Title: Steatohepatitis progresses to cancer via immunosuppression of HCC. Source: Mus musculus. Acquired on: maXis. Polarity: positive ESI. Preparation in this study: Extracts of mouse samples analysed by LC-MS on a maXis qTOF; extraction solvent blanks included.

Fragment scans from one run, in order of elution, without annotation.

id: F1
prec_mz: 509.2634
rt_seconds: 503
peaks:
  81.0678: 35
  95.0889: 53
  104.1047: 39
  129.0512: 35
  148.9995: 156
  163.1112: 57
  175.1489: 37
  231.0852: 43
  249.2510: 38
  253.1891: 46
  274.0913: 35
  290.2904: 39
  330.2351: 38
  356.1369: 44
  361.2467: 38
  361.9814: 37
  363.2578: 59
  367.3302: 43
  383.2336: 67
  383.2646: 46
  394.1830: 37
  397.7397: 39
  433.2272: 39
  461.2126: 40
  463.1784: 39
  507.2376: 123
  507.3115: 50
  509.2643: 999

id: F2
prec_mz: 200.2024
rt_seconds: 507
peaks:
  117.9521: 79
  119.0018: 76
  135.9412: 55
  146.0934: 72
  146.9612: 93
  153.9699: 90
  155.9774: 72
  158.0011: 100
  176.0177: 83
  176.9764: 79
  178.1117: 134
  193.9657: 48
  200.2033: 999

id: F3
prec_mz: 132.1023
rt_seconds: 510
peaks:
  86.0962: 999
  98.0072: 79
  132.1037: 850

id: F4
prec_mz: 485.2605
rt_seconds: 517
peaks:
  83.0813: 121
  105.0619: 135
  107.0837: 145
  120.0804: 116
  123.1180: 145
  126.0302: 164
  135.1217: 111
  148.9987: 183
  150.0646: 106
  177.1589: 116
  201.1479: 130
  311.3149: 111
  337.2740: 270
  338.2798: 111
  339.1902: 179
  341.2042: 217
  341.3274: 174
  350.2220: 125
  354.7002: 145
  361.2706: 999
  362.2788: 285
  409.2259: 164
  468.3133: 121
  469.2765: 183
  482.2174: 135
  482.3002: 241
  483.1479: 280
  485.2663: 859

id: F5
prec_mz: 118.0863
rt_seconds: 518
peaks:
  112.9781: 65
  118.0852: 999

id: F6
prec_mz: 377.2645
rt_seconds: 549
peaks:
  74.9315: 75
  79.0557: 114
  89.0608: 71
  109.0995: 92
  119.0862: 107
  133.1004: 114
  137.1335: 128
  151.1495: 132
  196.1304: 128
  199.1470: 75
  201.0028: 82
  247.0803: 75
  268.7843: 100
  283.9381: 71
  287.1971: 78
  287.2352: 124
  297.2140: 103
  326.2094: 132
  336.1703: 128
  341.1847: 107
  352.8261: 68
  354.1069: 68
  362.0940: 68
  374.3989: 107
  374.8162: 85
  375.2453: 68
  375.2795: 96
  377.2653: 999

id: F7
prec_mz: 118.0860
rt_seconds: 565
peaks:
  93.9525: 51
  118.0854: 999

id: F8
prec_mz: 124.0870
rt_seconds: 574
peaks:
  123.0913: 75
  124.0401: 415
  124.0864: 999
  124.1759: 32

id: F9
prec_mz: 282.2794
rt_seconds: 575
peaks:
  79.0535: 851
  81.0682: 666
  83.0834: 407
  95.0750: 574
  101.0564: 518
  109.1002: 500
  111.0809: 610
  121.0993: 463
  142.1216: 352
  157.9757: 574
  170.1613: 629
  177.1628: 333
  179.1497: 592
  181.1613: 333
  184.1673: 407
  205.1954: 370
  218.8843: 481
  222.1163: 999
  226.8729: 407
  234.1434: 407
  234.9145: 407
  240.2667: 500
  241.8866: 407
  250.8970: 333
  252.1237: 703
  253.1225: 352
  257.9408: 500
  265.2530: 814

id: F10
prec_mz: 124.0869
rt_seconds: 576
peaks:
  84.9590: 54
  124.0861: 999

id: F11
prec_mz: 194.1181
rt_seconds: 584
peaks:
  130.0497: 90
  134.0495: 145
  134.9636: 149
  135.0557: 68
  136.0925: 203
  137.0475: 136
  144.0611: 149
  151.0839: 99
  153.0749: 54
  161.0929: 122
  194.1204: 999

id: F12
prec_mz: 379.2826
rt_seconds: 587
peaks:
  124.1190: 39
  131.0012: 65
  132.0571: 62
  149.0222: 28
  190.0028: 75
  334.1809: 103
  336.1760: 59
  339.1657: 67
  354.1793: 44
  377.1864: 54
  377.2647: 139
  377.3409: 31
  379.2816: 999

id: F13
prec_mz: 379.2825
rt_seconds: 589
peaks:
  192.9972: 53
  303.2267: 79
  330.6956: 69
  333.8575: 62
  334.1596: 69
  337.2027: 122
  355.2636: 66
  355.3346: 56
  377.2630: 200
  379.2801: 999

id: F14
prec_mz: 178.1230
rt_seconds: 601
peaks:
  114.9737: 62
  119.0480: 221
  133.0338: 100
  135.1168: 138
  178.1249: 999

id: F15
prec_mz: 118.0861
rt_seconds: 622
peaks:
  105.5181: 112
  118.0859: 999

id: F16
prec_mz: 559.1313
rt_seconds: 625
peaks:
  135.1203: 46
  160.0099: 40
  171.9958: 43
  184.8887: 35
  197.0802: 46
  209.0103: 30
  225.0582: 40
  226.0399: 41
  226.0619: 99
  227.0459: 35
  232.8912: 48
  270.9730: 31
  289.2195: 33
  301.0479: 30
  302.0530: 31
  303.0497: 31
  370.8631: 50
  372.1061: 56
  373.0432: 43
  373.0980: 55
  378.0092: 31
  408.7120: 30
  517.2522: 35
  526.1762: 30
  555.1845: 41
  556.4059: 31
  556.4742: 55
  559.1305: 999

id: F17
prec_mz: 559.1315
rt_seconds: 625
peaks:
  197.0838: 23
  205.1681: 16
  207.2092: 19
  207.7801: 16
  224.0674: 15
  226.0497: 27
  227.0402: 27
  281.0517: 17
  282.0729: 24
  287.0141: 16
  299.0718: 19
  304.0684: 14
  313.1169: 16
  320.2023: 17
  363.0410: 16
  371.0909: 19
  372.1010: 17
  373.0995: 38
  374.1055: 28
  498.7564: 19
  503.2444: 14
  512.3766: 18
  519.3528: 17
  521.1438: 14
  535.1129: 17
  538.3552: 15
  557.1524: 15
  559.1320: 999

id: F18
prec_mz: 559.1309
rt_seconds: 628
peaks:
  86.0959: 20
  99.0777: 27
  171.0371: 18
  175.0666: 29
  176.0805: 22
  207.1854: 40
  223.2515: 27
  225.0417: 21
  225.0685: 49
  226.0713: 24
  282.0583: 18
  285.0034: 19
  300.1200: 24
  301.0281: 19
  348.2682: 20
  351.7364: 30
  356.0853: 25
  357.0782: 30
  361.2898: 31
  372.1006: 36
  373.1047: 66
  375.1005: 19
  496.2510: 18
  543.3590: 27
  543.7094: 26
  556.3984: 24
  557.3400: 18
  559.1313: 999

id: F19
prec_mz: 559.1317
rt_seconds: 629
peaks:
  76.0271: 25
  124.0852: 33
  131.0907: 42
  153.1214: 31
  160.0373: 37
  211.1502: 33
  224.0677: 25
  225.0616: 65
  226.0460: 33
  231.2144: 40
  286.0121: 26
  299.0619: 59
  304.8375: 29
  334.2037: 33
  336.0573: 33
  337.1100: 39
  357.0642: 62
  371.0965: 49
  373.1142: 37
  385.3028: 31
  405.9908: 33
  476.2380: 32
  509.0102: 32
  534.3138: 27
  556.4339: 34
  557.3705: 75
  557.4209: 68
  559.1328: 999

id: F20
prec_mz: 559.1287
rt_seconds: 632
peaks:
  184.8903: 61
  224.0646: 46
  233.0404: 48
  259.0989: 54
  288.9511: 55
  300.0576: 54
  301.0659: 42
  310.9167: 42
  317.0832: 40
  355.0735: 65
  357.1321: 36
  370.3761: 44
  371.4429: 22
  373.1049: 85
  433.0128: 40
  437.1305: 32
  487.3837: 48
  515.1769: 67
  517.2993: 30
  538.3619: 32
  539.4545: 24
  541.5790: 63
  547.9001: 24
  556.3879: 65
  556.4164: 77
  557.4800: 65
  559.1317: 999

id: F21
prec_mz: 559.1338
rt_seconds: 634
peaks:
  85.0319: 112
  139.1124: 96
  161.0915: 70
  186.0538: 74
  203.1061: 64
  226.0634: 74
  229.0778: 77
  251.1957: 70
  271.0253: 90
  287.9955: 74
  298.1227: 80
  299.0789: 77
  300.2718: 67
  303.8566: 147
  310.0970: 102
  325.2592: 70
  356.0700: 67
  357.0539: 90
  366.8062: 67
  371.0989: 83
  373.0978: 93
  417.2929: 118
  517.2001: 70
  556.3539: 131
  556.3985: 183
  557.3845: 83
  557.4275: 163
  559.1283: 999

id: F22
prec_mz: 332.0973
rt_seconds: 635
peaks:
  91.0521: 81
  120.0811: 81
  165.1248: 89
  186.8813: 68
  208.1060: 85
  226.0655: 93
  240.2703: 105
  265.8682: 121
  269.0319: 64
  284.8071: 72
  285.9656: 64
  289.1498: 89
  290.8463: 89
  290.8933: 93
  296.0651: 68
  332.0993: 999

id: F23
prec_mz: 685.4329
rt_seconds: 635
peaks:
  145.0624: 113
  186.1207: 113
  298.2830: 113
  323.1047: 87
  328.2301: 70
  337.2646: 70
  367.2148: 79
  440.8369: 96
  483.3066: 105
  491.1937: 52
  491.3498: 96
  496.2366: 57
  552.1667: 135
  607.4631: 48
  615.1328: 57
  640.9639: 79
  653.3796: 70
  666.4562: 65
  668.3413: 48
  672.8835: 92
  681.5970: 92
  682.4633: 61
  682.6672: 100
  683.4124: 183
  685.4351: 999

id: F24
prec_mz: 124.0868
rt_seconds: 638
peaks:
  123.0945: 167
  124.0397: 393
  124.0869: 999

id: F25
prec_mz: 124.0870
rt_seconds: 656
peaks:
  123.0928: 58
  124.0388: 220
  124.0618: 53
  124.0865: 999

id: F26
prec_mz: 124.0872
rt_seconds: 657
peaks:
  84.0436: 44
  124.0868: 999

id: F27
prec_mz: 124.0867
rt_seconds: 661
peaks:
  123.0550: 44
  123.0918: 158
  123.9622: 84
  124.0398: 171
  124.0872: 999

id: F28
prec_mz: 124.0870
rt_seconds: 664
peaks:
  122.0948: 32
  124.0875: 999

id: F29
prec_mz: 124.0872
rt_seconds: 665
peaks:
  80.0511: 36
  124.0869: 999

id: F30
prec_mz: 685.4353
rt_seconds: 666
peaks:
  86.0957: 68
  95.0857: 62
  154.9914: 65
  161.0909: 95
  187.0903: 74
  225.1044: 74
  244.1054: 103
  267.1323: 59
  299.1356: 83
  303.2278: 65
  331.2298: 56
  340.8333: 56
  354.0795: 103
  365.0889: 59
  405.7545: 86
  467.1566: 74
  568.1792: 95
  590.7507: 80
  591.1436: 80
  592.1192: 59
  604.5019: 62
  631.3607: 71
  643.1963: 118
  644.5961: 80
  645.2206: 121
  651.2059: 100
  666.5149: 83
  685.4318: 999
